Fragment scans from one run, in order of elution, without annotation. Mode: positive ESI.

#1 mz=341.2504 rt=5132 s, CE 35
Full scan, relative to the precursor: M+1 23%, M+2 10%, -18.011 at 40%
107.0431|2%
121.0916|5%
135.0386|7%
149.1071|3%
231.1666|7%
243.1261|2%
245.1786|4%
299.2678|3%
305.3302|3%
313.3563|2%
323.2386|100%

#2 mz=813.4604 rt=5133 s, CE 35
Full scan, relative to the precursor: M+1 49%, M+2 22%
501.9202|23%
519.3511|79%
531.6372|33%
532.9926|25%
535.4758|24%
555.1100|52%
625.6610|34%
639.4642|20%
665.7014|20%
679.6889|35%
683.2485|23%
695.6832|20%
721.7415|61%
722.7575|34%
734.9111|41%
791.0101|24%
794.7304|100%
795.5436|70%

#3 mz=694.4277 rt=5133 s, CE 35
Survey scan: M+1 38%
255.1569|5%
261.2277|5%
263.3104|4%
273.2646|6%
337.2537|42%
447.3993|6%
465.4649|10%
477.4025|25%
499.1465|6%
517.6077|19%
519.5255|12%
520.4056|5%
535.4797|16%
553.5063|100%
640.6525|7%
672.4406|5%
675.4080|11%
676.3749|16%

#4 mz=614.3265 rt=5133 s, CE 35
279.3259|11%
307.7062|12%
359.4434|13%
435.5054|10%
447.4070|10%
463.3048|10%
539.3377|16%
551.3050|11%
555.6320|16%
567.4449|23%
568.5394|16%
570.5933|13%
579.3860|10%
581.9999|15%
595.4280|100%
596.4589|86%
597.2346|25%
605.0804|15%

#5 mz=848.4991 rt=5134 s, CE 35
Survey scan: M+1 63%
489.5970|33%
536.3404|27%
622.7559|86%
633.5241|32%
689.4659|24%
696.4545|19%
698.7549|30%
730.4957|21%
747.1445|27%
775.7017|45%
776.4730|24%
802.1986|58%
803.1263|32%
811.8195|31%
817.0760|20%
826.1826|19%
829.7202|83%
830.6459|100%

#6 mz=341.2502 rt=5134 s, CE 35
107.0714|2%
109.0665|2%
121.1255|5%
135.0779|7%
137.0202|2%
149.0685|3%
173.0462|3%
231.1259|5%
243.1802|3%
245.1883|4%
247.2939|10%
299.1905|3%
305.2966|4%
312.2827|2%
313.2706|2%
323.2086|100%

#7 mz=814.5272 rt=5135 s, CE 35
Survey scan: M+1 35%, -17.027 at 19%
371.8238|23%
444.4131|18%
520.2332|22%
547.2440|34%
565.3904|22%
568.0360|26%
570.9828|24%
582.0859|20%
653.5439|32%
659.6287|18%
699.6398|31%
726.3472|23%
739.9063|21%
752.7414|18%
760.6163|40%
764.5338|18%
796.0511|100%
796.8734|23%

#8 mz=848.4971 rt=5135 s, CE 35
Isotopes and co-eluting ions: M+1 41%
332.2787|30%
423.0430|24%
489.3300|60%
566.6860|43%
622.6540|52%
633.5729|36%
645.0692|45%
695.5470|21%
698.1226|31%
717.4367|32%
727.4061|32%
773.4505|24%
802.1042|42%
804.7451|34%
825.7358|24%
829.4764|100%
830.1574|82%
830.8936|47%

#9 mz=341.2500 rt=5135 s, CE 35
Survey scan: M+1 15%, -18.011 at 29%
121.0533|4%
135.1243|7%
149.0290|3%
173.0314|2%
231.1748|7%
243.0123|2%
247.2697|9%
259.2481|2%
305.2943|4%
313.3005|3%
323.3060|100%

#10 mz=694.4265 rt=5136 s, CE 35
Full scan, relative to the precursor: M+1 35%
255.1232|7%
321.3932|8%
335.2010|5%
337.3747|71%
415.3973|6%
443.2814|6%
447.4477|8%
465.3132|16%
477.3640|26%
517.4162|28%
519.3733|16%
520.3755|6%
535.5167|43%
552.8760|19%
553.6096|100%
667.2575|7%
674.1953|6%
675.9597|24%

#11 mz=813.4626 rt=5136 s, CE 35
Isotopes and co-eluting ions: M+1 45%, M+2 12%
510.2889|23%
515.7458|22%
516.4409|25%
547.2244|20%
558.5854|31%
586.3900|23%
608.9244|35%
627.5956|23%
631.5654|22%
701.3754|23%
729.4540|22%
731.4103|30%
761.1749|39%
769.7361|22%
777.2940|25%
785.8834|26%
794.7083|58%
795.3964|100%

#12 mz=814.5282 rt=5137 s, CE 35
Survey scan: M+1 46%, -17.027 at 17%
385.3296|21%
484.5364|24%
488.3622|35%
505.3624|100%
513.3749|24%
523.6437|24%
535.6168|44%
551.4811|40%
563.4791|28%
585.7193|22%
630.3029|21%
691.3197|26%
698.9781|55%
723.0635|22%
754.4185|28%
768.0623|29%
774.0328|44%
796.2391|89%

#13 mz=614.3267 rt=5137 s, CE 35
289.2843|20%
374.2527|16%
403.8124|15%
435.4517|14%
445.1568|13%
456.3300|15%
475.4142|20%
521.5416|14%
525.3929|14%
554.9406|17%
567.3301|20%
568.2355|16%
569.4698|24%
577.6641|26%
584.3970|13%
587.0604|14%
595.4543|84%
596.4680|100%

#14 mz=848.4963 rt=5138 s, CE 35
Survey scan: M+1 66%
489.5562|39%
507.2823|34%
537.3469|24%
551.2476|24%
555.1284|28%
567.8538|39%
592.4792|24%
622.7880|27%
703.9421|31%
747.7593|30%
782.1248|29%
790.0216|39%
801.8133|71%
812.3228|32%
816.6155|31%
829.4634|86%
830.5239|100%
831.2148|44%

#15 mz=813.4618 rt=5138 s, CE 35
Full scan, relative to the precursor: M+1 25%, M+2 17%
431.3473|10%
487.2118|14%
507.0346|10%
513.4224|11%
568.5884|13%
585.2815|26%
613.6121|17%
638.0214|14%
713.6437|31%
715.7250|12%
723.4516|18%
729.4203|15%
769.5887|23%
770.2597|16%
786.3063|10%
795.3528|100%
796.2110|13%
800.7481|16%

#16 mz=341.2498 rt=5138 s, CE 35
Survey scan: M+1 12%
109.0607|3%
121.0149|5%
135.1234|6%
149.1258|3%
231.1091|9%
243.1465|2%
245.0996|3%
247.2732|9%
299.2343|4%
305.1950|5%
323.2457|100%

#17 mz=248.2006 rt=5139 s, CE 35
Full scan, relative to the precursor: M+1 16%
104.9960|46%
122.0134|100%

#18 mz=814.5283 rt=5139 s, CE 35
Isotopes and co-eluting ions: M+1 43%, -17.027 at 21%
367.2570|21%
387.1934|33%
504.4738|26%
505.3028|100%
506.3623|38%
523.4271|35%
529.6744|33%
533.6208|40%
549.3238|32%
551.4731|32%
566.8195|24%
665.2762|26%
666.2292|23%
698.5602|29%
715.5577|25%
744.4691|25%
760.6608|21%
797.1119|70%

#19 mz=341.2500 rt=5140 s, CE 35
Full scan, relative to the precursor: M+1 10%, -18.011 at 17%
106.9491|2%
121.0630|5%
135.1320|9%
149.1312|3%
157.0428|2%
173.0914|2%
187.1106|2%
231.2260|8%
243.2407|2%
245.1532|3%
247.2908|10%
295.2646|3%
299.2806|3%
323.2400|100%

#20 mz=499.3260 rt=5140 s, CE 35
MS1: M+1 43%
245.2274|13%
263.2516|13%
317.2430|8%
329.3734|9%
337.2712|100%
343.1898|7%
347.2701|7%
353.2754|19%
365.3355|7%
371.2491|23%
389.4169|10%
407.2206|11%
421.3444|6%
427.5095|9%
445.4084|32%
453.2716|6%
463.3977|42%
481.3415|64%

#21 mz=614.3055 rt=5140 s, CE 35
230.9468|9%
317.2991|10%
321.3695|12%
335.2207|14%
394.3590|10%
407.4856|10%
461.2161|14%
541.2001|17%
545.3566|20%
567.4529|37%
568.3364|16%
569.5593|14%
572.4593|10%
582.6320|9%
591.5820|12%
595.3405|100%
596.3441|80%
597.1874|19%

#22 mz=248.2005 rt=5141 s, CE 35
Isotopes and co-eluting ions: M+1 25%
104.9829|48%
122.0884|100%

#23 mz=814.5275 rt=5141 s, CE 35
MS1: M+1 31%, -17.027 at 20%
313.0452|21%
317.3296|30%
410.5035|20%
429.4222|34%
505.4655|72%
523.5782|28%
533.6526|49%
536.6453|33%
551.7044|73%
560.5463|23%
632.1049|38%
652.6886|61%
653.6384|47%
781.7437|61%
784.2352|20%
794.3279|25%
796.5104|100%
797.5225|32%

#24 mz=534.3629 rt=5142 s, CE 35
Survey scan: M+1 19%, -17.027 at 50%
245.1494|15%
337.1314|9%
355.0948|50%
386.6769|9%
390.3877|8%
403.1283|7%
460.3834|10%
475.2462|10%
487.9191|9%
490.2559|7%
492.1453|7%
497.8607|32%
498.7372|35%
499.4655|51%
506.3538|7%
515.5455|20%
516.4659|100%
517.3569|23%

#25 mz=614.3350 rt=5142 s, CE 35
305.3423|12%
325.9247|18%
369.2329|12%
415.3274|13%
418.4801|21%
545.1620|27%
546.5563|24%
555.5687|23%
562.4882|12%
566.6147|12%
567.4057|28%
568.3282|72%
569.6046|18%
577.8684|32%
579.3885|17%
595.5266|100%
596.5233|71%
597.5762|26%

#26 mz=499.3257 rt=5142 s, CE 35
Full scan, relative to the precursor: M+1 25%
245.2456|14%
263.2466|13%
289.1509|4%
317.2303|6%
325.3968|6%
329.3414|9%
335.2627|9%
337.3823|100%
353.3080|11%
371.4236|17%
379.3144|6%
389.4121|7%
391.4661|5%
407.3139|9%
427.3371|6%
445.3760|29%
463.2907|29%
481.3514|64%

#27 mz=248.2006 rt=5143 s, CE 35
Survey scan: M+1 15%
104.9476|50%
122.0068|100%

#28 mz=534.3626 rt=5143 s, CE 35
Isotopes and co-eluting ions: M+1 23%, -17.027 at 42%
275.2907|7%
321.3409|7%
337.2845|10%
355.2724|43%
362.3710|8%
404.9545|8%
419.4026|9%
451.2568|9%
464.8620|9%
473.4395|15%
476.5652|8%
488.3619|9%
490.5557|9%
498.2344|10%
499.2503|77%
515.3214|19%
516.4675|100%
517.5224|9%

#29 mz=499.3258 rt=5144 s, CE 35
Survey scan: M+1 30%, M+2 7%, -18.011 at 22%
163.0204|5%
243.1949|5%
245.2994|8%
263.2994|16%
305.3547|6%
337.3756|100%
341.2545|5%
347.2882|7%
353.3341|17%
367.3956|6%
371.2700|15%
379.4324|6%
389.4394|9%
407.4748|5%
427.4792|5%
445.4655|40%
463.4590|32%
481.2780|57%

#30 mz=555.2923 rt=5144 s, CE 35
249.1516|10%
274.9576|13%
293.2144|9%
317.2426|11%
357.4072|10%
371.3060|9%
372.2444|12%
373.3527|16%
389.3665|13%
407.3048|15%
416.9764|10%
419.1941|14%
468.5398|10%
495.5360|16%
509.2791|12%
519.5968|9%
536.3771|22%
537.4477|100%

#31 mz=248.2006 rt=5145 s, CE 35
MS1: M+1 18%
104.9845|49%
121.9878|100%

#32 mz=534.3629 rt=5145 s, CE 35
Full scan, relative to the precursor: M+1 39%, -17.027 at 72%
165.0807|7%
263.2603|9%
271.1710|12%
337.2979|10%
342.2817|7%
355.2465|65%
376.2761|9%
385.2196|7%
452.9041|9%
471.7723|9%
473.2961|19%
485.3834|7%
489.3404|13%
498.6069|19%
499.3478|100%
515.5179|16%
516.3792|83%
517.2820|45%

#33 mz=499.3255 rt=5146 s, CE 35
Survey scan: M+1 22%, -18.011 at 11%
245.2909|13%
263.3190|15%
305.2798|8%
329.3617|7%
335.3004|6%
337.3680|100%
347.2451|6%
349.3124|5%
353.2849|13%
365.3616|6%
371.4223|22%
379.3208|6%
389.3720|8%
407.3960|8%
427.4149|8%
445.4266|39%
463.4521|27%
481.2922|52%

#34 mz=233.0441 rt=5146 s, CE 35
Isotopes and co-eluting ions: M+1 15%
172.9985|100%
189.1080|4%
205.1434|15%
218.0058|82%

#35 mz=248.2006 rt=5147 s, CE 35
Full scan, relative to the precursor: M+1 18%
104.9807|47%
121.9647|100%

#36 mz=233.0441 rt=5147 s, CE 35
173.0196|100%
189.0285|4%
205.0904|15%
218.0666|87%

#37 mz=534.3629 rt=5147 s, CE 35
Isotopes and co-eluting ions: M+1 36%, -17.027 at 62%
287.1148|6%
337.2570|7%
355.1620|68%
393.0961|12%
400.3012|14%
408.3008|12%
470.9247|7%
473.4725|35%
477.7281|7%
483.5319|7%
485.0825|8%
487.9828|11%
489.7901|6%
497.7280|6%
499.2302|100%
516.4513|72%
517.3210|11%
525.3314|12%

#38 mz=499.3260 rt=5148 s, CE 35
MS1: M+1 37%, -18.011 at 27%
243.2188|5%
245.1624|11%
261.3194|6%
263.2886|11%
305.2159|7%
317.2604|9%
329.3097|12%
333.2350|6%
335.3440|8%
337.3944|100%
353.4250|15%
371.3538|15%
389.2909|9%
407.4050|12%
427.3246|9%
445.3453|41%
463.3342|31%
481.2386|51%

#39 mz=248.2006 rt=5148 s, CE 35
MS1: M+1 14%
104.9548|45%
122.0228|100%

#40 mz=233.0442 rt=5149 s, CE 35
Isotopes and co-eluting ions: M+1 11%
172.9781|100%
189.0912|5%
205.0219|19%
217.9816|88%

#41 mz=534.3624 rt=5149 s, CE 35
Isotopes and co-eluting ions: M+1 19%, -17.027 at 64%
171.1321|7%
263.2319|18%
278.2063|8%
353.1227|8%
354.9639|66%
361.9041|7%
377.2941|7%
379.4442|7%
384.3479|9%
473.3867|35%
478.1345|7%
498.7409|24%
499.3973|100%
503.4517|7%
506.3138|7%
515.5221|40%
516.5876|99%
517.5983|23%

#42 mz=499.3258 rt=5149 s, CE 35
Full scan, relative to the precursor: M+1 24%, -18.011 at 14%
245.2527|14%
261.2115|6%
263.1782|12%
305.3762|7%
317.3527|7%
335.2835|7%
337.3000|100%
347.3565|7%
353.2501|13%
365.3922|5%
371.2355|17%
379.3364|5%
389.3289|8%
407.3854|12%
427.3998|6%
445.4229|34%
463.4270|32%
481.3672|55%

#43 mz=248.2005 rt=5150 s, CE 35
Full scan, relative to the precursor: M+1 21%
104.9837|47%
122.0102|100%

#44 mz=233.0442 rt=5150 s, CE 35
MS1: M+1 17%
172.9694|100%
189.0897|4%
204.9797|18%
217.9725|86%

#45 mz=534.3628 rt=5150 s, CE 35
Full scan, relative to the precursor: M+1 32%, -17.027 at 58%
321.7281|10%
327.1414|8%
337.3429|10%
355.1890|44%
360.7119|8%
460.0594|9%
463.7198|13%
473.3970|33%
480.7881|7%
487.8701|10%
493.0202|9%
498.7639|25%
499.4080|86%
503.3139|8%
515.3519|25%
516.3841|100%
517.1591|37%
524.9628|14%

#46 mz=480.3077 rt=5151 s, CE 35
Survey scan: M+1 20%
339.3364|88%
419.2299|8%
462.1985|100%
463.0490|2%

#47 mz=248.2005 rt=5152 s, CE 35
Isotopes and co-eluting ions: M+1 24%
104.9835|47%
121.9781|100%

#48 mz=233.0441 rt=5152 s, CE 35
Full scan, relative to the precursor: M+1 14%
172.9536|100%
189.0538|5%
205.0383|15%
218.0188|84%

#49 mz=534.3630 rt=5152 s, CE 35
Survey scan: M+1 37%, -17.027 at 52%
263.2531|9%
337.3902|19%
355.1676|71%
413.2832|8%
414.0216|7%
459.7748|11%
462.5654|8%
473.3587|43%
474.2715|8%
488.3842|8%
498.8976|45%
499.5143|69%
502.3799|8%
514.5113|18%
516.1881|100%
516.8713|42%
517.5667|9%
520.1810|8%

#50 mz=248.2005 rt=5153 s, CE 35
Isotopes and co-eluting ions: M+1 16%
104.9636|48%
121.9966|100%

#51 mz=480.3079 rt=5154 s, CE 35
339.2970|76%
419.2362|7%
462.2425|100%

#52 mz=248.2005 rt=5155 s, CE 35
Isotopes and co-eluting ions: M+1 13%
104.9674|47%
121.9930|100%

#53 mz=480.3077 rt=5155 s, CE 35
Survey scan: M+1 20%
308.3174|2%
339.3338|72%
419.2926|8%
462.2548|100%

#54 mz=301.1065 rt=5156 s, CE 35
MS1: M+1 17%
233.0165|100%

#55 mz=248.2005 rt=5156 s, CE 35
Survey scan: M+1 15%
104.9657|49%
121.9459|100%

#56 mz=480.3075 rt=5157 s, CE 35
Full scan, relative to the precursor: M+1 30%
308.2113|2%
339.3498|75%
419.2007|7%
462.2108|100%

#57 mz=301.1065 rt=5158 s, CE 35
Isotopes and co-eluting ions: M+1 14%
233.0365|100%

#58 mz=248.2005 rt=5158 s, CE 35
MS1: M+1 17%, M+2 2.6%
104.9435|48%
121.9860|100%

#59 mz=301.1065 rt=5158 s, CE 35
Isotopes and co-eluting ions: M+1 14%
233.0832|100%
234.0580|19%

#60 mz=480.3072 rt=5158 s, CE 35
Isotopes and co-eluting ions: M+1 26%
338.8696|4%
419.1057|6%
462.2130|100%

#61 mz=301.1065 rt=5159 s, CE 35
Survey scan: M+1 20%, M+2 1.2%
233.0019|100%

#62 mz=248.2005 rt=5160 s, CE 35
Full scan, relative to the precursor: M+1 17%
104.9889|48%
122.0156|100%

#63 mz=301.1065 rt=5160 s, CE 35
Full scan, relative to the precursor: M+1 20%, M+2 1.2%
233.0990|100%
234.0285|18%

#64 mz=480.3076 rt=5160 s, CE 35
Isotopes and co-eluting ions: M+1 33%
339.3256|82%
419.2503|9%
462.1904|100%

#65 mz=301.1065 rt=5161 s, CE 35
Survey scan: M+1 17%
233.0016|100%

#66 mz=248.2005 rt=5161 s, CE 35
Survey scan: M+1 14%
104.9452|48%
121.9745|100%

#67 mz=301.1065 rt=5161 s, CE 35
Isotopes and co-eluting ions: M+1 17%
233.0345|100%
234.0347|35%

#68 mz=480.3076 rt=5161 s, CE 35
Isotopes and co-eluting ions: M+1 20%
339.3277|77%
419.1962|8%
462.2359|100%

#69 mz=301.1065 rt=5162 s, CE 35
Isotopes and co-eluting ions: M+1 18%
232.9948|100%

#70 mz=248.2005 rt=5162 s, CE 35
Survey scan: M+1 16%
105.0117|46%
122.0910|100%

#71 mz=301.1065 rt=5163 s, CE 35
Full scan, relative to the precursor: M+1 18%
233.0272|100%
234.0616|27%

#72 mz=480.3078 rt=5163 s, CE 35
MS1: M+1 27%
265.3061|3%
339.4018|89%
419.2440|9%
461.6543|14%
462.3036|100%

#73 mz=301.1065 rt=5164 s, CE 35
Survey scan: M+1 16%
233.0459|100%

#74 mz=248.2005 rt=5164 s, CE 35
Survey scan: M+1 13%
104.9966|48%
121.9988|100%

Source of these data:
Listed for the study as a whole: Petroselinum crispum, blank sample
Acquired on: LTQ-FT (Thermo Fisher Scientific)
Sample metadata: organism: Petroselinum crispum; cultivar: Paramount; treatment: cultivation shelf grown; tissue: shoot
Study: LC-MS analysis of parsley
